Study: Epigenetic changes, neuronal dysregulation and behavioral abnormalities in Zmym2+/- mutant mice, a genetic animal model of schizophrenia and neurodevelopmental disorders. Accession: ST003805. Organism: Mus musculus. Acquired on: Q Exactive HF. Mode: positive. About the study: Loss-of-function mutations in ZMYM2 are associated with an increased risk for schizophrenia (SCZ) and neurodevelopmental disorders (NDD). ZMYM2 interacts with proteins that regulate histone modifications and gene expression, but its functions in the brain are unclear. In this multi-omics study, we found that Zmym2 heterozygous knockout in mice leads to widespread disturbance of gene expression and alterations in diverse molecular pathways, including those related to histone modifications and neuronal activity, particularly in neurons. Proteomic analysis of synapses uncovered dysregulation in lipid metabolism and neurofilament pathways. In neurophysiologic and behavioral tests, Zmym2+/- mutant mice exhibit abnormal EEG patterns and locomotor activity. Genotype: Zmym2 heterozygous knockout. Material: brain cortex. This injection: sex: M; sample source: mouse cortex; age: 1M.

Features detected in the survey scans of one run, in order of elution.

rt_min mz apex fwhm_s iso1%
2.03 308.295 4.7e5 2 29
2.03 372.290 4.4e5 2 27
2.03 551.505 3.7e5 3 46
2.03 356.352 3.3e5 2 -
2.03 319.300 3.1e5 2 27
2.04 748.593 1.8e6 2 54
2.04 240.196 1.7e6 2 18
2.04 285.243 1.7e6 3 17
2.04 211.170 1.6e6 2 13
2.04 256.227 1.5e6 2 13
2.04 720.563 1.4e6 2 35
2.04 193.159 1.4e6 2 -
2.04 212.165 1.3e6 3 12
2.04 483.416 1.0e6 2 30
2.04 272.222 9.7e5 3 14
2.04 230.175 8.6e5 3 15
2.04 300.290 8.3e5 3 21
2.04 288.253 7.9e5 3 17
2.04 453.369 7.2e5 2 31
2.04 298.274 6.4e5 2 16
2.04 328.321 5.5e5 2 15
2.04 296.258 5.4e5 2 22
2.04 186.149 5.1e5 3 -
2.04 258.243 4.8e5 2 -
2.04 184.170 4.7e5 3 -
2.04 798.646 4.5e5 2 58
2.04 258.207 4.5e5 3 -
2.04 386.327 4.4e5 3 27
2.04 243.207 3.7e5 3 -
2.04 777.629 3.6e5 2 -
2.04 253.180 3.4e5 2 -
2.04 294.243 3.3e5 2 -
2.04 455.385 3.3e5 2 -
2.04 216.196 3.2e5 3 -
2.04 302.269 3.2e5 3 -
2.04 239.212 3.0e5 2 -
2.04 256.191 3.0e5 3 -
2.04 549.489 2.8e5 2 -
2.04 728.604 2.1e6 2 43
2.04 437.374 1.6e6 3 38
